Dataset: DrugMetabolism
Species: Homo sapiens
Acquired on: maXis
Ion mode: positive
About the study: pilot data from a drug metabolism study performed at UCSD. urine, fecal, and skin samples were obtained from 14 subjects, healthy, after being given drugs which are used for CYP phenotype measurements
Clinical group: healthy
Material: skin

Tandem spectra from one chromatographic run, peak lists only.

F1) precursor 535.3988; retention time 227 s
111.0787 <7> 118.9883 <6> 153.0867 <8> 157.0918 <9> 166.1036 <7> 167.1085 <10> 184.0748 <7> 233.0977 <6> 235.0998 <8> 297.0716 <7> 299.0979 <12> 323.1867 <13> 331.1273 <13> 343.1226 <7> 351.1819 <6> 361.1994 <8> 395.7345 <7> 409.2462 <6> 422.1571 <12> 498.6505 <7> 502.3122 <7> 515.7315 <10> 517.3199 <7> 532.3566 <8> 533.0982 <8> 533.2903 <29> 533.3771 <84> 535.3976 <100>

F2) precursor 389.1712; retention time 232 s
132.0478 <6> 145.0472 <7> 167.0331 <8> 219.0257 <7> 219.0571 <10> 223.1233 <9> 228.0881 <8> 229.1446 <11> 246.2610 <9> 248.1094 <8> 255.1097 <8> 259.2054 <7> 279.2308 <7> 295.0662 <11> 300.1103 <16> 311.0115 <8> 324.2829 <7> 326.9726 <7> 334.1440 <11> 346.1056 <6> 351.2592 <7> 352.2890 <14> 356.8831 <8> 371.2325 <9> 374.2142 <8> 379.2135 <8> 387.1771 <11> 389.1701 <100>

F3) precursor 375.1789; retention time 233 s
133.0948 <5> 139.1203 <6> 149.0579 <9> 150.0556 <10> 173.1040 <6> 228.1190 <5> 235.1008 <5> 237.0733 <5> 245.9374 <5> 251.0942 <5> 252.1350 <5> 261.1088 <9> 276.8018 <6> 280.1347 <6> 292.1699 <5> 299.7070 <6> 301.2334 <5> 315.1052 <5> 319.1899 <5> 333.0689 <6> 341.2455 <5> 347.1521 <6> 353.1285 <5> 368.1858 <5> 373.1133 <5> 373.1957 <10> 373.2310 <7> 375.1791 <100>

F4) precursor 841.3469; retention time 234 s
215.0155 <2> 234.1241 <2> 255.2495 <2> 286.1726 <2> 311.1287 <2> 403.2350 <3> 475.2409 <2> 501.3164 <2> 508.2179 <2> 529.0679 <2> 541.2446 <3> 542.2537 <2> 560.2790 <2> 601.2511 <2> 615.5402 <2> 699.3915 <2> 721.3098 <7> 722.3040 <2> 723.3281 <2> 781.3194 <18> 782.3347 <7> 783.3307 <3> 788.2831 <2> 805.9149 <2> 826.0656 <3> 838.3950 <2> 839.4611 <2> 841.3430 <100>

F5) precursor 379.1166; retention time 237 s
99.0770 <8> 109.0984 <6> 115.9620 <6> 121.0974 <6> 134.0139 <6> 156.0820 <6> 159.1207 <7> 174.1285 <6> 204.1394 <6> 211.0523 <5> 214.0876 <6> 235.0928 <6> 258.0930 <6> 264.1307 <9> 265.1221 <7> 299.2909 <6> 307.0648 <7> 317.1768 <6> 321.0768 <6> 326.2219 <7> 326.9837 <8> 344.2268 <7> 355.9069 <7> 371.2162 <6> 377.1945 <7> 377.2209 <13> 377.2926 <11> 379.1166 <100>

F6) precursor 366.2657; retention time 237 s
81.0695 <8> 95.0821 <10> 149.0916 <8> 153.0297 <9> 153.1258 <7> 161.0989 <7> 163.0694 <9> 167.0891 <9> 170.0821 <20> 198.1080 <7> 210.1038 <11> 211.1066 <7> 213.1260 <8> 216.0568 <8> 217.0470 <42> 234.1839 <7> 247.0816 <8> 249.1091 <9> 261.1819 <8> 270.1414 <13> 308.0899 <7> 319.1371 <8> 339.1152 <8> 343.1784 <8> 348.2550 <100> 349.2585 <40> 350.2514 <10> 366.2626 <70>

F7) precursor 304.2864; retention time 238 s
93.0643 <13> 97.0602 <11> 107.0810 <13> 121.0732 <13> 135.0771 <15> 145.0473 <15> 169.1557 <10> 173.1289 <9> 217.1570 <11> 227.0547 <12> 238.2166 <8> 239.2449 <13> 247.0876 <8> 250.2537 <11> 257.0302 <10> 258.0851 <20> 268.2384 <12> 268.2709 <19> 268.9396 <9> 269.2648 <11> 276.1759 <11> 283.0229 <9> 283.0925 <11> 285.0698 <10> 286.2095 <8> 286.2786 <74> 304.2889 <100>

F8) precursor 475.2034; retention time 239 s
113.0518 <12> 116.0671 <15> 117.0854 <34> 123.0725 <12> 149.0267 <23> 149.0618 <14> 161.0354 <18> 163.0724 <100> 177.1598 <13> 193.0887 <24> 221.1124 <19> 223.1352 <15> 237.0770 <21> 242.1008 <22> 257.0761 <13> 257.0976 <23> 279.2291 <17> 295.1278 <22> 321.1684 <14> 338.1399 <15> 373.8755 <17> 415.1843 <31> 418.3203 <15> 455.2582 <14> 472.3098 <17> 473.2166 <20> 473.2605 <25> 473.3113 <30>

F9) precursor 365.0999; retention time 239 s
121.1006 <3> 125.0549 <3> 133.0958 <2> 135.1169 <3> 159.0192 <4> 180.9877 <10> 181.0806 <3> 183.1096 <2> 185.1331 <3> 196.0959 <3> 241.1741 <2> 242.1773 <3> 245.1176 <2> 253.0468 <3> 255.0649 <3> 258.0050 <2> 287.0713 <3> 315.1011 <2> 327.2516 <3> 342.1279 <4> 347.2233 <3> 350.2697 <2> 351.1858 <3> 362.2750 <3> 362.9247 <3> 363.1528 <3> 363.2505 <3> 365.1025 <100>

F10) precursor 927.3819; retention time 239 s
241.1161 <2> 293.1740 <2> 305.2050 <2> 359.2319 <2> 426.2399 <2> 447.2181 <2> 475.2038 <2> 497.2160 <2> 525.2064 <2> 637.6858 <2> 660.3034 <2> 672.2858 <2> 687.3060 <2> 697.4438 <2> 747.3149 <2> 766.3333 <2> 792.7153 <2> 807.3437 <10> 808.3514 <3> 867.2532 <2> 867.3550 <22> 867.4463 <2> 868.3115 <2> 868.3726 <9> 869.3740 <5> 886.9267 <2> 925.3666 <2> 927.3823 <100>

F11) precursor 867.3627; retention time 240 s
82.0325 <2> 167.1031 <2> 176.0550 <2> 253.1718 <3> 267.1885 <2> 305.2010 <3> 389.0690 <2> 390.2071 <2> 425.2323 <4> 498.2131 <3> 539.3279 <2> 542.3505 <3> 544.7883 <2> 566.1905 <2> 567.2674 <5> 573.9836 <4> 601.6834 <2> 681.4130 <2> 682.0054 <3> 700.3389 <3> 747.3293 <3> 800.8987 <2> 807.3383 <17> 808.2615 <2> 808.3488 <6> 809.3422 <5> 822.1112 <3> 867.3649 <100>

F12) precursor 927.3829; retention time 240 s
85.0120 <1> 169.0960 <1> 231.1718 <1> 247.1524 <1> 270.1709 <1> 305.1895 <1> 317.1712 <1> 317.2931 <1> 365.2171 <2> 399.2521 <1> 425.2493 <1> 437.1911 <1> 567.2629 <1> 627.2697 <1> 628.2821 <1> 659.8015 <1> 687.2973 <1> 728.7612 <1> 786.9353 <1> 796.1505 <1> 807.3380 <5> 808.3524 <1> 808.7735 <1> 867.3619 <16> 868.3649 <8> 869.3678 <1> 925.3863 <1> 927.3815 <100>

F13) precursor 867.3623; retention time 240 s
143.0685 <2> 207.1122 <2> 234.1215 <2> 333.1074 <2> 365.2149 <2> 453.1631 <4> 455.2573 <3> 496.7714 <2> 507.2289 <3> 537.2182 <2> 547.2745 <2> 567.2610 <7> 695.3339 <2> 711.7402 <2> 719.8408 <2> 729.4099 <2> 747.3195 <4> 748.3181 <4> 765.1672 <2> 780.0164 <2> 780.3212 <3> 790.2626 <2> 807.3394 <14> 807.4115 <2> 808.3370 <5> 808.3954 <2> 809.3521 <2> 867.3625 <100>

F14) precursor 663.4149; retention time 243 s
213.0756 <11> 229.0711 <11> 231.0764 <8> 247.0896 <17> 293.0397 <7> 333.1774 <7> 335.2196 <46> 336.2169 <18> 348.1841 <10> 349.1930 <22> 351.1897 <18> 351.2348 <13> 352.1797 <9> 353.1933 <15> 357.1901 <8> 364.2241 <8> 369.1941 <56> 370.1993 <15> 371.2083 <14> 377.2256 <7> 381.1244 <12> 387.2053 <18> 387.2495 <7> 509.7453 <9> 660.4098 <10> 661.2752 <10> 661.3376 <9> 663.4136 <100>

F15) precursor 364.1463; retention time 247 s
95.0792 <29> 115.9406 <25> 121.0968 <17> 136.9158 <26> 149.0908 <17> 151.0727 <25> 169.1000 <18> 172.9317 <23> 174.1375 <20> 183.1719 <30> 190.9527 <25> 196.9638 <21> 199.0829 <34> 211.9332 <18> 215.1055 <20> 243.0867 <20> 264.1792 <25> 293.0990 <22> 305.1661 <31> 324.1273 <30> 332.1830 <27> 341.1327 <100> 344.9045 <19> 345.2813 <35> 346.2440 <19> 346.3148 <24> 347.2585 <17> 359.1407 <36>

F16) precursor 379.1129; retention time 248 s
101.0665 <8> 109.1018 <6> 113.0580 <8> 113.9605 <10> 119.0792 <7> 134.1030 <6> 135.0135 <6> 137.1001 <8> 149.9834 <6> 156.0797 <8> 186.1358 <7> 194.1169 <7> 203.1849 <9> 209.1097 <14> 225.1649 <8> 235.1305 <9> 255.1803 <6> 257.0792 <12> 258.0883 <12> 259.1044 <9> 272.1880 <7> 283.2773 <6> 311.1402 <10> 360.2476 <6> 364.1708 <7> 377.2329 <15> 377.3187 <9> 379.1153 <100>

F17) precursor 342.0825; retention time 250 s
105.0286 <93> 106.0321 <9> 149.0572 <100> 150.0607 <14> 163.0738 <9> 182.9733 <9> 194.9722 <5> 196.9471 <3> 200.9817 <3> 201.1623 <2> 212.9814 <7> 220.9862 <4> 238.9982 <18> 257.0086 <2> 263.0281 <2> 265.0158 <16> 267.0110 <6> 281.0316 <9> 283.0272 <95> 284.0286 <15> 285.0315 <7> 286.0288 <3> 340.1142 <12> 342.0826 <9>

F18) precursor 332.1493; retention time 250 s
105.0283 <5> 149.0571 <100> 150.0607 <12>

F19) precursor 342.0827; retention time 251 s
95.0437 <2> 105.0294 <83> 106.0313 <7> 149.0567 <100> 150.0597 <12> 163.0717 <3> 194.9725 <4> 200.9835 <4> 212.9825 <7> 220.9890 <3> 238.9988 <18> 265.0138 <18> 266.0171 <3> 267.0154 <5> 281.0316 <5> 283.0263 <81> 284.0300 <11> 285.0305 <9> 287.0190 <3> 340.1123 <9> 342.0821 <16>

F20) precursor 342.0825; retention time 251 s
105.0296 <79> 106.0327 <5> 145.0959 <2> 149.0572 <100> 150.0597 <7> 163.0731 <12> 182.9768 <4> 194.9731 <2> 195.0117 <3> 200.9812 <5> 212.9834 <9> 220.9941 <5> 230.9904 <2> 238.9979 <16> 240.0021 <3> 265.0137 <9> 266.0157 <3> 267.0142 <4> 281.0323 <8> 283.0257 <75> 284.0281 <17> 285.0284 <11> 286.0354 <3> 340.1115 <8> 340.2569 <2> 340.3665 <2> 342.0793 <12>

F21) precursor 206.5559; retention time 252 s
91.9424 <6> 104.9743 <9> 105.0304 <100> 106.0323 <16> 149.0932 <7> 150.0651 <4> 158.9727 <5> 160.9729 <7> 161.0089 <5> 178.9998 <6> 179.9797 <5> 180.0056 <8> 181.9636 <7> 182.9703 <14> 195.0014 <4> 195.0506 <56> 196.1241 <17> 197.0128 <4> 198.0157 <5> 200.9847 <10> 202.9913 <8> 204.0497 <15> 205.0111 <9>

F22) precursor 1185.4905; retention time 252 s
221.1353 <1> 231.1553 <1> 399.1349 <1> 443.2595 <2> 500.9547 <1> 563.2902 <1> 571.2018 <1> 609.2112 <1> 623.3129 <1> 662.3204 <2> 765.3380 <1> 808.3319 <1> 885.3823 <1> 933.4313 <1> 945.3954 <2> 1005.4340 <3> 1006.4429 <3> 1007.4391 <1> 1065.4418 <4> 1066.4460 <2> 1081.7523 <1> 1125.4764 <8> 1125.5828 <1> 1126.4828 <3> 1127.4600 <2> 1174.6648 <1> 1182.5562 <1> 1185.4922 <100>

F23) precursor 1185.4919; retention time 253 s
246.1298 <1> 353.2200 <1> 375.7759 <1> 425.1036 <1> 433.2584 <1> 441.9162 <1> 443.2766 <1> 502.7438 <1> 504.2798 <2> 551.3274 <1> 553.2940 <1> 564.2570 <1> 564.2989 <1> 705.8447 <1> 923.4274 <1> 945.4003 <1> 948.4493 <1> 1005.4434 <1> 1006.4330 <1> 1057.8395 <1> 1065.4402 <3> 1066.4463 <2> 1125.4679 <7> 1126.4755 <2> 1127.4795 <1> 1127.5203 <2> 1183.4185 <1> 1185.4918 <100>

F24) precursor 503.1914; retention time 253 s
99.0373 <2> 105.0280 <4> 149.0567 <100> 150.0595 <13> 163.0735 <2> 193.0850 <19> 293.1031 <9> 294.1037 <3> 337.1298 <14> 501.2882 <2>

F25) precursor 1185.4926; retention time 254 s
170.1067 <1> 208.1209 <1> 213.0566 <1> 443.2452 <1> 463.1566 <1> 625.8158 <1> 646.3098 <1> 825.3392 <1> 870.3391 <1> 885.3749 <2> 886.3879 <1> 945.3961 <1> 946.4108 <1> 1005.4363 <3> 1006.4266 <2> 1053.5121 <1> 1065.4545 <7> 1066.4584 <2> 1095.3263 <1> 1097.2306 <1> 1125.4692 <6> 1126.4645 <3> 1127.4634 <1> 1128.4849 <1> 1136.1495 <1> 1155.5022 <1> 1181.5265 <1> 1185.4928 <100>

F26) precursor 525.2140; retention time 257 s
149.1335 <1> 182.0036 <1> 199.1687 <1> 204.9164 <1> 209.1085 <2> 261.1098 <4> 297.1895 <1> 305.1026 <6> 306.1152 <1> 316.2392 <1> 367.1874 <1> 368.1884 <1> 370.1294 <1> 389.1385 <2> 403.1714 <3> 409.1272 <12> 413.2689 <1> 441.1377 <1> 473.3647 <2> 486.2829 <1> 507.3263 <1> 518.9008 <1> 522.2087 <2> 523.2051 <1> 523.2867 <3> 523.3327 <3> 523.3793 <3> 525.2112 <100>

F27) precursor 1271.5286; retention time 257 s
211.1131 <1> 219.1146 <1> 387.0468 <1> 409.2503 <1> 529.3073 <1> 529.3306 <1> 643.3862 <1> 651.3388 <1> 709.3633 <1> 730.7214 <1> 792.3973 <1> 851.3817 <1> 890.4164 <1> 1031.4603 <1> 1032.4474 <1> 1091.4739 <3> 1092.4884 <2> 1093.4653 <1> 1151.4863 <4> 1152.4810 <2> 1211.5078 <10> 1212.5132 <5> 1213.5046 <2> 1214.5059 <1> 1267.6035 <1> 1268.6451 <1> 1269.5198 <1> 1271.5298 <100>

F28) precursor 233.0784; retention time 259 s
95.0780 <5> 101.0198 <4> 102.0229 <4> 109.0604 <4> 121.0986 <6> 150.9749 <5> 166.9781 <4> 169.9645 <8> 174.9927 <5> 182.9814 <5> 194.1022 <7> 209.0609 <4> 217.1970 <4> 218.0678 <12> 233.0769 <100>

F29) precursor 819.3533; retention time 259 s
285.0981 <3> 401.2099 <4> 408.5016 <4> 419.2735 <6> 428.2048 <4> 461.2264 <3> 462.2886 <3> 500.1855 <3> 503.3246 <3> 507.3148 <4> 517.3126 <4> 519.2626 <5> 535.2911 <4> 549.3373 <3> 574.8157 <4> 576.7448 <3> 638.9273 <4> 673.1571 <4> 699.3088 <3> 699.3488 <5> 700.3132 <8> 713.9329 <3> 734.6397 <4> 759.3298 <13> 760.3497 <8> 815.4920 <4> 816.4811 <4> 819.3519 <100>

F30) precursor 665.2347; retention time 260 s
337.1042 <61> 338.1099 <13> 351.1201 <100> 352.1227 <24> 353.1282 <4>

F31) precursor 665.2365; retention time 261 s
337.1049 <82> 338.1083 <14> 351.1208 <100> 352.1254 <19>

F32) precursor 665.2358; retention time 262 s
334.2119 <3> 335.2166 <3> 337.1049 <63> 338.1077 <15> 351.1210 <100> 352.1254 <17> 357.1481 <5> 661.4083 <3> 663.3214 <3> 663.4265 <8>

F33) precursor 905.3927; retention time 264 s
220.1474 <5> 223.1130 <4> 251.1603 <8> 322.2711 <4> 326.1381 <5> 357.1518 <4> 441.6614 <6> 443.2839 <5> 455.2588 <5> 579.3349 <4> 595.3104 <5> 611.2737 <6> 613.1525 <5> 623.3090 <5> 631.3488 <7> 633.2399 <13> 637.8240 <4> 689.1756 <4> 785.3372 <7> 845.3733 <12> 846.3810 <5> 847.3588 <8> 882.5506 <5> 901.3802 <5> 902.5242 <6> 903.3633 <5> 903.5497 <8> 905.3864 <100>

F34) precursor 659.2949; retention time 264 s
89.0554 <3> 178.1479 <2> 221.1420 <2> 250.1295 <2> 289.1185 <4> 313.1852 <2> 337.1068 <28> 338.1062 <2> 345.1831 <100> 346.1857 <15> 347.1633 <3> 347.2096 <3> 349.2034 <3> 356.1182 <2> 365.1427 <3> 369.1909 <2> 380.6808 <2> 385.2364 <2> 388.1799 <2> 421.1814 <2> 442.2751 <2> 449.2399 <3> 614.8004 <2> 621.3121 <2> 657.0182 <3> 657.3815 <3>

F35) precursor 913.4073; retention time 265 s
155.1061 <4> 171.0792 <6> 197.1485 <7> 245.1173 <6> 295.1714 <6> 355.1919 <7> 357.1492 <7> 373.2044 <6> 395.2585 <4> 415.2107 <12> 416.2083 <6> 485.2840 <5> 487.2937 <5> 493.9168 <7> 531.2971 <6> 572.3129 <4> 585.7821 <5> 595.2778 <5> 596.2548 <6> 695.0648 <5> 695.2935 <5> 717.3156 <5> 852.4583 <5> 853.3708 <9> 880.8498 <6> 895.5746 <5> 911.0314 <5> 913.4030 <100>

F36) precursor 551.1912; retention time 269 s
105.0293 <7> 149.0572 <100> 150.0606 <11> 193.0840 <42> 194.0907 <4> 341.1033 <7> 342.1140 <2> 548.3527 <2>

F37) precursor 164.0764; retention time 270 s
105.0292 <100> 106.0313 <20> 152.0745 <3> 164.0757 <43>

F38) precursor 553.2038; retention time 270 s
85.0961 <1> 89.0531 <2> 133.0865 <1> 149.0564 <27> 150.0596 <2> 155.0744 <1> 166.0899 <1> 188.1040 <2> 193.0856 <8> 221.0823 <2> 283.1765 <1> 313.1170 <1> 317.8662 <1> 333.0951 <4> 334.0954 <1> 477.0081 <1> 527.2475 <1> 549.9855 <2> 550.3203 <2> 550.3843 <1> 550.6532 <4> 550.8331 <2> 550.9956 <1> 551.2684 <1> 551.3176 <8> 551.5668 <7> 551.6597 <3> 553.2040 <100>

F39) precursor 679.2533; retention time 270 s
89.0538 <5> 133.0814 <7> 146.0928 <2> 177.1115 <5> 188.1025 <3> 247.2058 <3> 335.2218 <6> 337.1042 <100> 338.1052 <24> 365.1360 <68> 366.1391 <22> 451.2353 <3> 654.3801 <2> 676.4096 <7> 676.9066 <5> 677.3993 <3>

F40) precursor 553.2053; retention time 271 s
89.0534 <1> 105.0290 <1> 133.0821 <2> 149.0605 <2> 155.0980 <1> 166.0887 <1> 173.1352 <1> 177.1093 <1> 243.0897 <1> 261.1096 <3> 311.7076 <1> 333.0931 <10> 334.1019 <2> 431.1748 <1> 451.2309 <1> 493.1827 <1> 493.2391 <1> 495.2555 <1> 539.2997 <1> 549.8251 <1> 550.0603 <1> 550.3130 <3> 550.9762 <1> 551.0629 <1> 551.3195 <14> 551.5712 <6> 551.6599 <7> 553.2046 <100>

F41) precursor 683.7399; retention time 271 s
85.0950 <4> 89.0544 <6> 133.0836 <7> 144.0755 <3> 166.0941 <3> 177.1093 <10> 221.1352 <2> 232.1316 <3> 247.2000 <3> 265.1499 <2> 291.2303 <5> 298.1723 <3> 333.2155 <4> 337.1033 <10> 338.1068 <9> 365.1421 <14> 366.1401 <18> 367.1462 <3> 407.2072 <3> 539.2817 <3> 674.3763 <2> 680.4681 <4> 681.3354 <2> 681.3926 <11> 681.4598 <3> 681.7434 <13> 682.0806 <14> 683.7344 <100>

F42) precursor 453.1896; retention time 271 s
89.0556 <1> 94.0683 <2> 100.0845 <2> 126.0635 <2> 135.0793 <3> 149.1284 <1> 163.0717 <2> 163.1315 <1> 171.1256 <2> 186.1452 <1> 205.1009 <2> 215.1411 <2> 261.1474 <2> 265.1061 <2> 311.2672 <2> 317.1885 <2> 321.1315 <2> 327.1913 <1> 337.2503 <2> 358.2018 <2> 358.2809 <1> 419.3102 <3> 439.2670 <1> 451.1682 <2> 451.3079 <3> 451.3567 <3> 451.5125 <2> 453.1884 <100>

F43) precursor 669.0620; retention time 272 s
85.0962 <2> 87.0383 <2> 89.0548 <7> 117.0889 <2> 124.0771 <3> 133.0828 <7> 144.0726 <4> 146.0899 <2> 166.0887 <3> 175.0950 <3> 177.1118 <5> 188.1023 <3> 210.1191 <3> 221.1375 <3> 247.1997 <2> 254.1434 <5> 276.1595 <4> 291.2286 <2> 311.2026 <3> 355.2258 <2> 366.1430 <3> 451.2312 <2> 551.3131 <2> 661.7294 <2> 666.7202 <8> 667.0725 <17> 667.4026 <20> 669.0594 <100>

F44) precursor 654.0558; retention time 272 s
89.0556 <8> 133.0820 <11> 144.0737 <3> 155.0970 <2> 165.0897 <2> 166.0888 <4> 177.1089 <8> 188.1032 <2> 190.1153 <2> 210.1147 <5> 221.1385 <3> 232.1281 <4> 247.2035 <3> 287.1652 <2> 291.2328 <2> 316.8537 <2> 335.1698 <2> 337.1020 <5> 353.1785 <4> 355.2264 <3> 363.1252 <2> 365.1360 <10> 451.2280 <2> 495.2544 <3> 651.4200 <2> 652.0433 <10> 652.3934 <17> 654.0500 <100>

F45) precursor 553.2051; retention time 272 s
87.0399 <1> 89.0560 <2> 102.0640 <2> 106.0432 <3> 125.1293 <1> 133.0814 <3> 144.0704 <1> 146.0947 <1> 149.0575 <2> 163.0709 <1> 166.0907 <1> 168.1030 <1> 177.1084 <2> 188.1068 <1> 221.1347 <2> 291.2332 <2> 333.0941 <4> 388.3061 <4> 389.3077 <5> 431.1661 <5> 432.1735 <1> 549.9789 <2> 550.3261 <3> 550.6412 <1> 550.6746 <1> 551.3231 <18> 551.6547 <18> 553.2052 <100>

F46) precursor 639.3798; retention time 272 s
85.0982 <5> 87.0398 <4> 89.0550 <8> 124.0781 <3> 133.0827 <11> 144.0729 <3> 163.0733 <3> 165.0883 <3> 166.0879 <8> 177.1111 <11> 188.1006 <3> 221.1336 <3> 232.1291 <3> 247.2044 <4> 254.1428 <3> 276.1550 <3> 291.2307 <7> 311.2047 <3> 333.2170 <3> 365.1293 <7> 451.2313 <3> 495.2575 <3> 636.3855 <2> 636.4380 <5> 637.3656 <18> 637.4542 <3> 637.7106 <17> 639.3743 <100>

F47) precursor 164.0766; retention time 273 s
105.0293 <100> 106.0325 <13> 164.0764 <38>

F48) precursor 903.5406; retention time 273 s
89.0546 <2> 124.0829 <1> 127.1459 <1> 131.0666 <1> 133.0835 <3> 144.0744 <1> 175.0960 <1> 177.1107 <2> 188.0991 <1> 232.1314 <1> 247.2045 <1> 265.1659 <1> 291.2293 <2> 309.1946 <1> 335.2546 <1> 353.2153 <1> 859.4961 <1> 861.4949 <1> 870.5406 <1> 871.0370 <1> 871.5449 <1> 893.0461 <1> 893.5500 <1> 899.5818 <1> 900.5289 <5> 901.0544 <11> 901.5600 <8> 903.5396 <100>

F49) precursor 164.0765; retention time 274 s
105.0293 <100> 106.0324 <12> 164.0769 <39>

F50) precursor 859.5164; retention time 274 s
87.0397 <1> 89.0552 <2> 133.0831 <4> 159.0969 <1> 165.0860 <1> 166.0903 <1> 177.1107 <3> 188.1026 <1> 199.1225 <1> 210.1178 <1> 221.1353 <2> 243.1481 <1> 247.2077 <1> 254.1429 <1> 265.1638 <1> 291.2306 <2> 292.2368 <1> 309.1851 <1> 335.2592 <1> 407.2070 <1> 816.4620 <1> 827.0151 <1> 827.5256 <1> 855.5662 <1> 856.5042 <4> 857.0309 <11> 857.5378 <11> 859.5123 <100>

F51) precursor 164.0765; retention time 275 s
105.0292 <100> 106.0326 <12> 164.0764 <32>
